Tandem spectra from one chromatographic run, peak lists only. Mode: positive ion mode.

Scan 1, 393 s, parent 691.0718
strong (>30%): 691.0734
medium (5-30%): 175.1124 427.1128 551.1273 611.1467 612.1502
weak (<5%): 149.0988 157.1016 171.1163 183.1158 194.1103 223.1480 225.1646 240.1502 241.1564 243.1730 244.1704 257.1895 281.1897 282.1927 299.1992 359.2161 363.1922 381.2024 385.1031 409.1005 410.0956 423.2089 428.1138 483.2285 487.1354 491.0153 491.1045 552.1282 589.1588 613.1507

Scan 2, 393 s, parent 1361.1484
strong (>30%): 611.1483 691.0731 693.0718 694.0734
medium (5-30%): 551.1269 552.1254 569.1506 612.1469 692.0724 695.0730 1359.1636 1361.1649
weak (<5%): 253.0161 255.0274 391.3706 409.0992 410.1048 423.2170 427.1124 469.1292 487.1298 487.2748 491.1106 492.0953 511.1439 530.1342 553.1276 583.2392 613.1432 647.0296 690.7911 690.9932 692.5612 693.2329 694.8522 1289.5537

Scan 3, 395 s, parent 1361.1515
strong (>30%): 691.0738 692.0765 693.0725 694.0738
medium (5-30%): 551.1240 611.1462 612.1501 1361.1643
weak (<5%): 427.1115 552.1345 695.0740 1359.1619

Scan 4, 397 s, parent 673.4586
strong (>30%): 229.0808 359.2160
medium (5-30%): 119.0900 145.0341 145.0629 145.0974 167.0757 193.0718 193.1493 195.1211 207.1118 217.0810 252.1842 257.1131 264.1831 265.1990 279.0988 307.0846 333.1477 341.2079 344.1175 347.2892 358.2349 360.2174 363.2496 364.2540 364.2857 367.0847 473.0186 479.2719 492.0319 519.1154 542.2979 593.0460 594.0639 611.0793

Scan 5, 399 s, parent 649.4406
strong (>30%): 207.0991 337.2338 338.2386
medium (5-30%): 159.0821 166.1174 208.1025 235.1296 236.1357 251.7766 267.1046 275.1985 311.2635 333.2032 334.2082 335.1897 336.1960 339.2397 353.1955 354.2029 363.2403 364.2932 371.2133 510.3320 631.4210
weak (<5%): 79.8948 177.1252 209.1048 215.2063 283.2138 341.2140 359.2076 462.2610 511.1642 540.6951 581.5773 608.4006

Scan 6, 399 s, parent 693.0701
strong (>30%): 691.0729 693.0717
medium (5-30%): 341.2079 427.1108 551.1246 611.1469 612.1468 613.1465
weak (<5%): 145.0987 168.9564 175.1116 183.1183 185.1343 196.9464 211.1203 223.1449 225.1591 263.1823 271.2125 278.1582 281.1888 311.7233 354.2038 381.1977 409.1018 409.2304 428.1218 469.1186 479.2626 516.0808 552.1277 585.7557 589.1762 597.9150 647.1328 667.1727

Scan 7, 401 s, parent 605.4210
strong (>30%): 605.4230
medium (5-30%): 91.0877 136.0842 141.0868 182.0651 207.0993 251.1774 277.2059 280.2303 291.1844 311.2585 312.1241 312.2504 313.2680 319.2288 337.2374 338.2458 349.1572 355.2047 358.8981 382.2766 434.9163 444.2768 449.2877 466.2664 472.9072 481.3261 482.2479 494.8169 507.7315 520.3083 539.0668 541.1299 549.2445 555.8979 568.0101

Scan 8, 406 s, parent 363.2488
strong (>30%): 363.2487
medium (5-30%): 158.9992 181.0513 195.0098 216.0714 216.9910 221.1741 226.0409 233.0613 245.0723 254.7349 268.9767 286.3121 287.3202 297.1861 319.2288 328.2032 346.2769 361.1490 361.2412

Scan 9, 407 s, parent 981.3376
strong (>30%): 311.2553 693.0652
medium (5-30%): 134.0739 158.9590 171.1028 181.1022 183.8150 189.0247 190.0797 202.1338 211.1492 254.1190 299.1933 312.2575 371.1697 381.1060 381.2343 403.9686 407.1513 411.8640 417.4045 474.9715 479.2677 487.1603 489.1525 495.2198 510.2731 517.2752 611.1459 616.0535 691.0675 692.8961 739.0451 777.2141 905.8367 930.4072

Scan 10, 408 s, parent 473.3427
strong (>30%): 473.3443
medium (5-30%): 221.1884 311.2554 341.2043 471.2606
weak (<5%): 147.1149 159.0369 166.0943 182.1108 245.8083 248.1011 249.2247 291.2320 292.1975 293.2055 295.8769 312.2533 321.8803 324.0910 336.9293 336.9768 340.8133 357.0492 359.2138 365.3639 368.0588 369.1364 381.6776 397.0496 398.0417 413.1457 416.8071 426.2259 430.1930 439.2654 451.8355

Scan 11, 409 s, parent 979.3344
strong (>30%): 311.2571
medium (5-30%): 87.0547 175.0438 205.0849 225.1322 228.9592 233.1830 248.1575 251.1263 268.9637 311.2106 312.2560 312.3000 423.1542 427.1128 441.2321 461.2515 469.1723 474.8372 479.2576 480.2701 483.7267 506.2751 551.1311 573.0213 611.1468 612.1457 651.7672 691.0719 691.3544 692.0757 692.3098 693.0681 871.8004 878.1768 949.1770

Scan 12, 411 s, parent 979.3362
strong (>30%): 311.2573 692.0814
medium (5-30%): 93.0647 198.0822 288.9302 311.3090 312.2557 313.2153 313.2577 348.8120 379.2550 394.8515 427.1248 469.1336 484.8262 493.1052 525.1644 545.3148 551.1285 575.8600 577.1647 581.7501 611.1476 612.1425 617.2600 659.8157 691.0734 693.0701 694.0780 718.7651 844.0732 882.2399 908.8832 912.0723 917.0505 923.3300

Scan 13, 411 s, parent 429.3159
strong (>30%): 429.3183
medium (5-30%): 126.9840 143.0655 150.0628 153.0695 170.1124 171.0222 174.2126 189.7808 210.9844 217.2169 221.2042 226.9511 229.0646 249.1965 259.2373 265.1125 281.0273 291.9288 311.3018 319.2289 327.1080 342.9036 344.1727 345.2481 351.2491 361.3156 371.2155 373.1589 373.2128 373.8706 380.9236 384.8690 415.8811 426.3692 427.2874

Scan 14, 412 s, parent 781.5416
strong (>30%): 493.2777 494.2785
medium (5-30%): 205.0791 217.0820 244.1664 267.0848 311.2546 341.2068 343.2096 475.2634 476.2659 479.2584 491.2769 554.1255 619.4228 646.9536 678.3710
weak (<5%): 255.1673 283.1736 311.0034 341.2503 343.1727 368.7311 392.0876 393.1921 402.8373 418.3690 478.1480 676.7182 692.7759 710.1406 728.9935 737.0879 739.0075 739.0480 778.6689

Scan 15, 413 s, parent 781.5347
strong (>30%): 493.2745
medium (5-30%): 136.1469 157.0475 163.9872 168.0650 226.9560 228.1406 311.2536 312.2578 313.2680 317.2475 340.0566 341.1109 341.2061 341.8612 342.2064 393.1862 394.1706 394.2091 446.1584 447.4754 460.9565 463.3313 475.2693 479.2541 489.4432 494.2790 495.3307 497.9656 526.5928 619.7893 640.3281 647.9613 693.9984 735.4296 781.5275

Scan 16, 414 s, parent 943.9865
strong (>30%): 943.9896
medium (5-30%): 163.1293 275.1324 296.6785 304.1371 309.1982 391.1934 425.2408 444.1888 458.7668 479.2636 491.8373 493.2800 494.2947 495.2732 584.2875 594.0613 607.2667 651.4012 665.5338 694.7418 698.6980 737.4499 738.2772 738.8343 758.8292 772.9419 790.9531 800.8812 815.1562 815.8667 863.7789 865.7983 876.9502 887.3491 896.7123

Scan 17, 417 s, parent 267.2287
strong (>30%): 83.9134 108.8771 111.1171 112.9900 113.9910 122.0402 126.9549 135.0599 138.9717 139.0773 141.0869 151.0765 155.0041 158.9923 163.0735 183.0953 188.9290 195.0710 200.9189 207.2312 209.0346 214.0108 221.1205 221.1880 221.9331 222.1882 224.1180 238.0501 239.8470 242.0437 251.1926 255.1269 265.1211 265.1710 267.2310

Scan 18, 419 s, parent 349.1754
strong (>30%): 349.1758
medium (5-30%): 97.1053 98.9776 119.0832 133.0595 135.0738 139.8295 169.0470 183.2138 189.1562 199.0077 221.1599 223.0316 235.1250 249.1556 250.1526 252.8863 252.9718 253.0699 253.1428 257.1233 266.2549 268.2232 275.1985 283.8774 285.8730 287.8654 292.9636 296.1200 300.8657 301.2216 326.0541 329.7412 332.2980 335.2945 347.2554

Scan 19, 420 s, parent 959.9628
strong (>30%): 493.2747 959.9629
medium (5-30%): 113.0642 173.0795 175.1281 202.9582 234.1079 253.1333 277.1236 349.1201 369.1938 376.0406 407.2921 436.8363 475.2671 494.2760 504.2840 678.7910 710.8622 711.5895 714.9545 724.9524 725.7833 754.5969 758.7855 759.8824 769.1174 779.2412 788.7212 866.6187 874.0998 898.2986 905.4238 912.4689 957.9839 958.0158

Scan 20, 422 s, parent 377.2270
strong (>30%): 377.2268
medium (5-30%): 110.1436 173.0090 192.0830 205.1249 253.1207 259.0676 262.1846 267.2300 277.2066 286.8095 301.2112 305.0788 309.1969 311.2592 335.1489 337.1634 345.0967 351.8107 375.2578

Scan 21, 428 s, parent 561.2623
strong (>30%): 341.2055 475.2636 493.2761 494.2767
medium (5-30%): 157.0450 167.1270 171.0429 180.0430 186.0535 221.1892 226.9635 254.0763 277.1002 277.1432 283.1600 316.2165 319.2287 328.8380 342.2036 357.2107 375.1299 376.1797 386.2367 393.1828 394.1869 398.9037 473.2485 475.4140 476.2707 477.2690 491.5531 493.0871 495.2223 495.2834 528.4761 559.1783

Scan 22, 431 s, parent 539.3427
strong (>30%): 498.4950 507.5003 539.3448
medium (5-30%): 147.1101 150.9761 156.0315 165.1183 198.1186 221.1915 232.1689 308.8728 325.1273 326.6545 352.2361 431.9617 441.2780 442.5166 461.2599 472.8224 477.2431 480.4790 480.9765 489.4866 493.2818 496.7094 497.3877 498.9865 501.4782 508.0022 508.4943 510.0090 510.5071 516.5038 519.4975 528.4883 537.3112

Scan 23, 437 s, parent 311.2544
strong (>30%): 311.2550
medium (5-30%): 115.8667 198.7804 211.7977 225.2218 285.0760
weak (<5%): 154.1254 161.0943 165.0749 179.1065 183.1142 211.0381 241.1249 252.9053 265.1742 287.2073 295.2810 309.1335 309.1773

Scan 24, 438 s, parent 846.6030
strong (>30%): 376.3179 493.2762
medium (5-30%): 341.2105 377.3224 475.2655 494.2805 495.2837 807.9992
weak (<5%): 147.1584 157.0423 158.9591 226.9505 266.7681 284.0787 288.9198 311.1860 335.1160 342.2114 356.9081 370.9667 374.0208 376.3676 377.2227 378.2296 379.1736 379.3287 379.9026 393.1897 431.9536 476.2747 492.8444 493.1317 500.9284 536.9203 726.7866 808.9983

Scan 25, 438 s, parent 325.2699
strong (>30%): 325.2700
medium (5-30%): 133.0687 170.9751 254.8336 279.2384 285.1768 286.3049 291.2661 310.3650
weak (<5%): 133.0320 137.1405 265.2650 305.1690 305.2421 323.0814

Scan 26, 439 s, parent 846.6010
strong (>30%): 376.3172 377.3177 493.2769
medium (5-30%): 199.0555 287.9702 341.2071 342.2075 378.3290 393.1901 462.8218 475.2663 476.2791 494.2844 495.2916 789.2022 807.9896
weak (<5%): 189.2110 254.0748 292.2180 300.1480 324.2058 350.1065 363.3162 372.9591 374.4097 376.9738 451.9499 494.5613 496.2927 508.3105 675.9814 746.6841 747.6907 808.1589 808.9902 809.4155

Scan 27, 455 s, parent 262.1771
strong (>30%): 262.1775
medium (5-30%): 260.2894
weak (<5%): 66.0186 118.0731 149.1303 156.8006 161.0992 174.9542 177.0879 180.9441 187.1465 190.9781 191.0249 204.9935 208.7611 211.0681 229.2392 233.1342 240.1212 241.1463 244.7451 248.1417 248.9104 252.1744 253.1711 258.2798 259.2788 260.2283

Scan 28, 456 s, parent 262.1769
strong (>30%): 262.1779
medium (5-30%): 208.7526 251.0443 256.1698 259.1283
weak (<5%): 127.1141 135.0553 139.1078 168.9435 173.1529 177.0880 178.9817 191.1131 197.0079 198.1802 202.0405 204.9025 204.9908 210.0949 213.1061 215.1274 220.9290 227.0596 230.1292 241.8083 252.1177 258.2959 260.2028 260.2895

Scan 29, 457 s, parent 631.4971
strong (>30%): 262.1777 392.3134
medium (5-30%): 164.1096 188.0982 209.1813 263.1210 263.1796 264.1869 288.9153 341.2029 374.3018 393.3144
weak (<5%): 162.9311 169.0186 189.0466 193.1409 236.1528 250.1809 261.1700 264.1250 276.1921 293.0862 330.2619 354.9872 364.2044 371.8911 424.8715 430.9140 458.1190 467.2600 558.8727 585.0335 588.7513 615.3278 617.4280 629.3237

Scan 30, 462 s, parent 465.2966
strong (>30%): 352.1602 409.2354 465.2940
medium (5-30%): 137.1334 177.0827 185.0558 199.8762 207.1054 209.0287 225.0610 241.0505 256.1060 263.1779 267.1712 273.1779 281.0439 285.1781 296.1023 297.1097 301.1763 347.9123 351.1582 353.1732 353.2491 354.1741 355.0847 356.0643 359.1281 376.2527 385.1618 408.2275 409.4156 410.2357 411.2421 418.8820 440.9978

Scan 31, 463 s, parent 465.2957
strong (>30%): 296.1009 352.1625 408.2275 465.2955
medium (5-30%): 108.8874 149.0918 168.9797 175.1122 189.0466 199.0694 206.7700 217.0819 241.0473 257.1008 264.1993 273.1823 281.0523 282.0504 285.1800 295.0913 324.1876 330.2907 333.1982 336.1769 337.1411 338.1725 351.1562 353.1688 396.2248 403.8845 407.2155 409.2357 411.2421 416.1367 463.1769 463.3019

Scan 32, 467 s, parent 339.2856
strong (>30%): 339.2870
medium (5-30%): 95.0858 119.0463 125.0958 155.1129 170.0163 181.1612 193.9023 220.9319 236.1069 248.1888 257.1009 257.1839 266.2156 267.1810 271.1585 273.1789 274.1906 275.2131 275.7105 283.1534 285.1733 286.1927 294.7344 296.6854 298.0790 300.0065 301.2835 302.2987 303.1833 306.2165 317.1873 319.8088 320.2147 321.3057 337.3339

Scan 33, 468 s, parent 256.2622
strong (>30%): 256.2627
weak (<5%): 95.0800 109.1036 117.1106 133.1123 142.0104 151.0422 168.9462 178.9883 179.0669 179.1042 184.8908 185.0857 193.1631 194.0632 195.0655 197.9058 198.9151 202.0830 206.0724 209.7950 213.9191 216.0364 223.0881 227.1497 236.1468 240.2664 243.1319 244.1541 247.2240

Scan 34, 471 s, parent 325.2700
strong (>30%): 325.2701
medium (5-30%): 105.0686 193.0662 206.0694 206.8845 208.1261 233.2346 249.1681 250.1588 261.2634 262.9359 263.1974 264.2802 267.1666 268.1633 268.2948 271.0602 271.2109 275.2545 277.2196 280.2869 282.9144 285.1397 285.1745 285.2708 286.3096 307.2754 311.2632 313.2786 317.7068 319.0724 321.2734 322.3589 323.1302 323.2243 323.2609

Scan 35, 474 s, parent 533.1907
strong (>30%): 221.1896 531.1942
medium (5-30%): 123.0829 133.1009 135.1201 137.0606 141.0893 147.1198 155.0659 162.1369 163.1116 165.1286 176.9769 177.1226 179.1410 200.0678 207.1081 207.1339 207.1768 217.1789 220.0041 220.1855 222.1947 222.9009 224.2048 225.1622 229.1672 267.1682 279.2218 305.0127 335.0357 496.1732 513.1824 514.2083 515.1910 533.1887

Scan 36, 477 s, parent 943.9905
strong (>30%): 943.9861
medium (5-30%): 167.1836 203.8467 222.1833 228.9531 247.0706 273.1779 300.1168 367.0627 392.3135 393.3118 394.2621 399.1185 470.9372 487.2966 502.1986 506.1808 540.1719 576.7102 669.2926 669.3647 670.7146 674.8138 683.8043 739.0506 743.2339 770.7077 770.8956 783.4583 792.2242 799.4453 841.4263 846.7002 876.5847 878.8609 941.7466

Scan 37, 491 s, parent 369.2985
strong (>30%): 281.1771 299.1897 317.1979 369.2960
medium (5-30%): 134.1062 135.0552 142.9988 167.1436 169.0185 185.0450 193.0329 205.0648 220.9408 223.1058 243.1224 249.1398 250.1934 263.0779 269.2705 282.1839 285.1867 293.2088 302.0267 319.2003 320.7420 321.2163 324.2486 324.3238 325.1919 327.1872 329.2227 331.1559 334.2491 345.1924 346.2310 347.2316

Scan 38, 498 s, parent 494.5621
strong (>30%): 494.5635
medium (5-30%): 61.0458 99.0448 107.9651 158.9615 180.1177 195.1681 211.7743 221.1874 226.9501 256.0517 287.1938 288.9214 292.9258 313.2678 314.1774 358.6868 360.1396 364.1851 372.2287 381.2963 391.1419 411.8355 413.3476 424.0100 424.6865 428.8618 448.2965 454.2203 455.1328 476.2910 488.9938 492.2917 492.3626
weak (<5%): 191.0661 317.2047

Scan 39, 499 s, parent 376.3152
strong (>30%): 376.3181
medium (5-30%): 125.0979 156.9851 159.1196 173.1370 184.0768 212.1365 226.9515 227.1374 229.0764 238.9013 246.1171 275.1289 279.1948 288.9096 293.1712 301.1313 317.2047 319.1717 326.0430 357.1842

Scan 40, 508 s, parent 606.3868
strong (>30%): 158.9715 174.0864 226.1456 239.1167 495.3482 503.9708 515.2368 531.2368 532.2415 533.0847 546.2675 559.2321 560.2326 571.1404 591.2589 603.4033 604.3994
medium (5-30%): 189.0547 192.0689 199.0441 247.0361 263.1294 285.3076 365.2634 389.1212 401.0413 499.2098 522.2304 552.2619 558.8347 566.9714 570.3320 592.2671 603.5247 603.9261 604.4509

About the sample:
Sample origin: Cyanobacteria
Acquired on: maXis
Preparation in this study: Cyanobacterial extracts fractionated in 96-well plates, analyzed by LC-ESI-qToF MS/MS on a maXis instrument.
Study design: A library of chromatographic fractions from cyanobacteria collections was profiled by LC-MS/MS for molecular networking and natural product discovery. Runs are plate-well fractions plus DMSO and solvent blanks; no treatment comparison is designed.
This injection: method: LC-ESI-qToF MS/MS, maXis
Data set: Cyanobacteria
Repository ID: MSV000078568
